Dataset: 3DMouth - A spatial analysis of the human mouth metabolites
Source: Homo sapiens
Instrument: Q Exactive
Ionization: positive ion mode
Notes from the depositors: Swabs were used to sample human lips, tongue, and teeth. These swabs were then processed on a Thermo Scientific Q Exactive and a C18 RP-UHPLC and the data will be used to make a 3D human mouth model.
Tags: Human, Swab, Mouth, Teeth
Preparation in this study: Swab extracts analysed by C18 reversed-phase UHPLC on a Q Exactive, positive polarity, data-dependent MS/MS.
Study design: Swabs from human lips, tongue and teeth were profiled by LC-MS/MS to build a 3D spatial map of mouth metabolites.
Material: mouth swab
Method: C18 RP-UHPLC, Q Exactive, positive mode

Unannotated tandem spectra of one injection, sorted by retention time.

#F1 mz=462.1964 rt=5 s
155.0724	100
431.1902	38
99.0446	24
111.0442	20
215.0912	19
173.0811	19
156.0759	13
432.1989	9
243.1252	6
83.0501	5
217.1105	5
113.0609	4
133.1261	4
87.0456	3
301.2927	3
91.9266	3
101.0606	3
83.0869	3
169.0509	3

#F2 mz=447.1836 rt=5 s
155.0702	100
173.0833	39
215.0945	26
217.1099	20
111.0453	20
169.0509	17
231.0891	9
103.0401	8
129.0559	7
83.0503	7
125.0242	6
156.0754	6
99.0454	6
275.1135	5
126.0938	5

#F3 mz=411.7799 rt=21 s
212.8516	100
214.8496	23
174.8958	20
308.8754	12
348.7751	10
112.8961	9
388.8416	7
136.0757	6
326.8862	6
406.8510	5
176.8968	5
114.8947	5
310.8214	4
290.8721	3
330.7731	3
292.8185	3
328.8342	3
330.8336	2
312.8235	2
314.8180	2
196.8811	2
370.8387	2
372.8725	2
350.7799	2

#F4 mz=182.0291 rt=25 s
159.0130	100
136.0756	55
113.9639	31
165.0544	23
123.0442	21
130.9818	18
131.9741	15
144.9974	15
116.9664	14
119.0493	13
160.0133	11
147.0440	11
156.9974	8
159.9691	7
137.0793	6
141.9586	6
172.9521	5
91.0547	5
165.0661	5
161.0089	4
158.0165	4
166.0578	3
176.9729	3
176.9456	3
175.0081	3
95.0496	2
90.9481	2
122.0601	2

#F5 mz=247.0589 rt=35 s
247.0588	100
118.0864	64
84.0450	27
184.0967	22
130.0499	16
230.1026	15
119.0899	4
224.9674	4
215.0885	4
156.1019	4
185.1028	2
229.1218	2
231.1085	2
124.0885	2
219.1021	1

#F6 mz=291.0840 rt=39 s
291.0868	100
276.0291	55
268.8904	43
84.9611	25
266.0500	24
265.0602	24
222.0583	23
248.0378	14
84.9125	10
250.8841	9
240.0678	7
102.9713	5
247.0513	5
285.8954	4
87.0449	3
260.1197	3
134.9657	2
192.0779	2

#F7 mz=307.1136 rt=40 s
263.0267	100
262.0187	51
281.0375	39
280.0295	35
238.0288	20
237.0221	16
264.0080	15
244.0061	12
275.1130	11
295.0186	11
155.0719	11
84.0454	11
265.8977	10
192.0799	9
173.0825	8
193.0638	7
175.9697	7
80.0011	7

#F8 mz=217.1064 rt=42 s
155.0701	100
217.1059	96
173.0808	62
111.0443	47
172.9524	28
129.0546	19
194.9434	16
83.0497	14
156.0735	11
190.9638	11
101.0601	10
199.0966	9
154.9418	8
89.0602	7
127.0770	6
174.0868	6
112.0489	5
87.0446	4
114.0928	4
85.0654	4
195.9711	4
83.0869	3
142.0412	3
89.0248	3
174.1050	3
100.1136	2
113.0611	2
136.9327	2

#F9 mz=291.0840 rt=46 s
276.0287	100
291.0862	95
268.8909	55
84.9603	46
266.0447	44
265.0606	35
222.0548	32
240.0654	20
84.9126	17
267.8878	17
248.0377	15
102.9712	8
250.8830	5
285.8968	4
242.2268	3
283.0733	3
120.9824	3
145.1284	3
229.0877	3
89.0407	3
140.0688	3
94.0454	3
117.0863	3

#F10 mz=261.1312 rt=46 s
261.1308	100
155.0702	17
173.0807	6
111.0445	4
114.0929	3
132.1037	2
86.0977	2
83.0505	2
129.0559	2
127.0771	2
158.1193	1
149.0250	1
156.0752	1
136.0771	1
101.0610	1
205.1254	1
89.0608	1
113.0608	1
195.0361	1
84.0454	1

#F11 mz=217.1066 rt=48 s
155.0701	100
217.1061	96
173.0808	70
111.0443	51
172.9525	23
129.0547	21
83.0497	16
194.9436	15
101.0601	14
190.9629	11
156.0736	10
142.0394	10
199.0967	8
89.0602	8
174.0867	7
154.9415	6
127.0770	6
87.0445	5
112.0490	4
114.0929	4
89.0246	3
171.9837	3
83.0868	3
85.0662	3
173.0411	3
113.0611	3
191.0516	2
195.9454	2

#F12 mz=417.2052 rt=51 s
192.0765	100
209.1033	60
155.0723	41
173.0833	27
111.0455	19
217.1102	17
140.0698	16
289.0443	11
193.0817	6
129.0555	5
149.0726	5
210.1093	5
156.0764	4
345.1577	4
356.9639	4
175.0524	4
118.0874	3
316.9529	3
133.0874	3

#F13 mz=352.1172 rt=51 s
197.9025	100
292.6517	96
143.0233	92
122.7471	89
107.5021	77
118.8226	77

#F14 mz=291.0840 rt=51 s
291.0849	100
276.0287	51
268.8903	47
265.0655	21
266.0486	17
84.9613	16
222.0575	14
267.8854	9
84.9125	6
140.0699	5
285.9000	5
248.0362	4
250.8823	4
87.0451	4
240.0683	4
102.9718	3

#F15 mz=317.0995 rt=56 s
216.1252	100
102.0923	67
123.1178	50
308.8785	49
172.9547	47
267.8841	43
159.0660	43

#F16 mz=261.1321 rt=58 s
261.1301	100
86.0969	37
132.1019	26
84.0450	12
155.0702	9
198.1124	8
130.0499	6
244.1179	6
173.0809	3
87.1002	2
133.1054	2
111.0442	2
170.1177	2
114.0914	1
199.1150	1
102.0553	1
245.1209	1

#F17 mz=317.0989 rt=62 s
216.1261	100
267.8853	53
275.1134	38
217.1068	37
172.9547	35
123.0929	34
102.0923	27
84.9603	23
217.1286	22
218.0443	21
92.0453	21

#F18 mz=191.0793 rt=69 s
167.9769	100
139.9821	65
149.0708	63
173.0808	55
116.9664	44
191.0816	26
101.0601	25
111.0456	21
175.0864	21
155.0723	16
168.9779	14
105.9634	14
129.0549	12
175.0504	10
133.0663	10
147.0936	9
107.9614	8
83.0497	8
163.0300	7
149.1092	6
169.9763	6
174.0870	6
80.9464	6
154.9711	6
150.0763	5
140.9846	5
147.0568	5
134.0489	5

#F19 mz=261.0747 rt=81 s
155.0702	100
261.0750	41
173.0811	32
111.0446	20
244.0720	17
83.0505	13
217.0323	11
86.0977	11
132.1033	11
237.9111	9
156.0753	8
163.0561	8
127.0763	8
149.0245	7
129.0560	5
175.0067	5
235.0420	5
114.0929	5
173.9994	4
207.0460	4
217.1100	4
99.0452	4
84.9607	4
89.0609	4
113.0609	4
156.9962	4
218.9972	4
89.0245	3

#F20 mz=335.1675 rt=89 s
335.1673	100
214.0615	6
129.8602	2
291.1104	2

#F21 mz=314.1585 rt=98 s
123.0918	100
102.0917	30
149.0708	27
124.0953	9
103.0393	7
166.0975	7
123.1183	6
89.0602	5
271.1551	4
106.0655	4
108.0697	4
133.0859	3
150.0747	3
192.0765	3
297.1631	2
87.0446	2
103.0756	2

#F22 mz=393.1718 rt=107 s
393.1720	100
149.0233	31
150.0287	19
140.0683	12
136.0638	6
155.0714	2
151.0307	2
167.0353	2

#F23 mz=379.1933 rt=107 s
379.1932	100
155.0715	1

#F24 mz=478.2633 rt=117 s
257.0993	100
155.0706	30
433.2144	19
258.1065	9
338.3853	5
163.0744	5
366.1918	5
120.9420	4
107.0164	4
112.0875	4

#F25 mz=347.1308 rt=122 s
88.0771	100
245.1032	86
303.1100	67
259.0820	41
231.0871	34
155.0717	32
187.0597	28
173.0830	26
289.1268	25
201.0765	22
252.8872	21
204.9261	19
111.0454	18
77.0372	17

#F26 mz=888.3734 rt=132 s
202.0821	100
136.0775	73
365.1456	56
249.1595	17
185.0554	12
320.1296	12
366.1504	11
478.2275	11
86.0978	11
248.0885	10
133.0609	10
157.0631	9
411.1570	8
277.1587	7
203.0877	7
279.1013	7
337.1553	6
137.0806	5
251.1042	4
87.0565	3
450.2410	3
115.0513	3
233.0939	3
348.1224	3
213.0526	3
433.2158	2
174.0893	2
157.0507	2

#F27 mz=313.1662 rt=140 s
123.0917	100
103.0757	31
139.0865	27
193.0970	17
89.0601	15
149.0728	12
133.0858	11
297.1899	9
165.1039	9
124.0952	8
147.1033	7
165.0660	7
165.1152	6
106.0657	6
108.0683	5
191.0817	5
149.0609	4
124.0773	4
87.0454	4
185.1251	3
194.1023	3
151.0885	3
102.0928	3
122.0612	3
167.0831	2

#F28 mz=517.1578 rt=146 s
301.0591	100
319.0696	31
302.0625	16
320.0731	5
273.0644	3
229.0381	3
303.0634	2

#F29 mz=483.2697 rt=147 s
167.0813	100
83.0860	21
249.1593	13
149.0708	13
168.0850	9
193.0970	3
121.0761	3
250.1627	2
123.0918	2

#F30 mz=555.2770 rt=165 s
555.2773	100
276.1979	1
279.1387	1
389.2250	1
120.0819	1

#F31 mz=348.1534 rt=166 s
348.1528	100
232.0691	45
188.0794	25
233.0725	6
175.0450	5
214.0589	3
157.0835	3
229.1434	3
331.1259	3
189.0829	2
111.0444	1

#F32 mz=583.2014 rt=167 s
303.0948	100
304.0980	17
193.0970	2

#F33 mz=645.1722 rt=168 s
191.0226	100
365.0653	100
163.0277	64
366.0684	19
383.0757	16
181.0382	16
209.0331	16
145.0171	8
119.0017	7
192.0259	6
84.9600	3
164.0308	3
384.0777	3
100.9913	3
137.0120	2
367.0689	2

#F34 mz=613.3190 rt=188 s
613.3190	100

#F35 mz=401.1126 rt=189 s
273.0641	100
401.1121	38
291.0747	34
163.0276	34
103.0757	27
89.0602	22
133.0859	13
274.0674	12
147.1015	11
181.0382	7
145.0170	5
292.0786	4
385.2436	4
177.1115	4
119.0017	4
255.0527	3
100.9912	2
149.0709	2
123.0917	2
87.0446	2

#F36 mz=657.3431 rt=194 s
657.3452	100

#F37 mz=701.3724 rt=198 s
701.3709	100

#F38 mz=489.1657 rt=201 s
251.0798	100
489.1647	88
273.0641	39
361.1165	34
163.0276	26
103.0757	10
252.0832	9
255.0536	9
291.0749	9
181.0381	7
362.1198	6
89.0602	6
274.0676	5
317.0902	5
145.0169	5
207.0536	4
133.0861	3
147.1010	3
299.0794	2
149.0708	2
119.0017	2

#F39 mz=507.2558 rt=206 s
507.2562	100
506.2544	1

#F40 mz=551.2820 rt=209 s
551.2825	100
550.2821	1

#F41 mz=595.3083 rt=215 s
595.3087	100
594.3078	1

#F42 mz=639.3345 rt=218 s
639.3348	100
639.2330	4
638.3323	2

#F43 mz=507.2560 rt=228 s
507.2562	100

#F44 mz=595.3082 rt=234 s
595.3084	100
595.2186	4

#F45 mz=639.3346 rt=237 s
639.3346	100
639.2334	4

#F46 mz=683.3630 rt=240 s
683.3602	100

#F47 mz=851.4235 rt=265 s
851.4231	100
155.0701	2
173.0831	1
111.0443	1
217.1073	1

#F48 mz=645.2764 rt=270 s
155.0701	100
219.0761	82
149.0708	57
217.1068	51
193.0969	48
365.1700	48
173.0807	30
111.0442	27
259.1073	25
281.1127	18
107.0705	18
241.0966	11
645.2755	11
366.1732	11
89.0601	11
220.0794	11
156.0734	10
175.0863	9
321.1440	9
255.1335	8
303.1331	8
277.1544	7
347.1595	7
261.1331	7
218.1101	6
231.1125	6
167.0814	6
129.0546	6

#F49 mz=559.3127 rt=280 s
167.0813	100
359.1344	40
149.0708	17
123.0917	14
168.0849	9
360.1374	9
441.2124	8
83.0860	6
315.1444	5
442.2157	3
249.1593	2

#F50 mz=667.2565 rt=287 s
667.2581	100
155.0701	79
219.0762	48
173.0808	36
217.1069	32
389.1802	18
261.1329	17
111.0443	15
435.1756	9
433.2061	9
281.1129	7
103.0757	6
325.1390	6
89.0601	5
83.0497	5
237.0865	5
129.0546	4
263.1028	4
107.0706	4
199.0963	3
477.2321	3
127.0755	3
345.1534	3
175.0500	3
391.1479	3
201.0653	3
101.0600	2
193.0972	2

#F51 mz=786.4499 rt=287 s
155.0702	100
173.0808	78
89.0602	33
111.0443	30
251.0798	26
217.1068	26
361.1169	21
133.0859	17
261.1332	16
129.0547	14
227.1275	10
156.0735	10
273.0641	9
137.0595	9
461.2372	9
100.0761	9
174.0844	8
373.1862	8
83.0496	8
101.0601	7
417.2115	7
144.1018	6
389.1802	6
199.0963	6
305.1595	6
187.0964	5
201.1119	5
87.0447	5
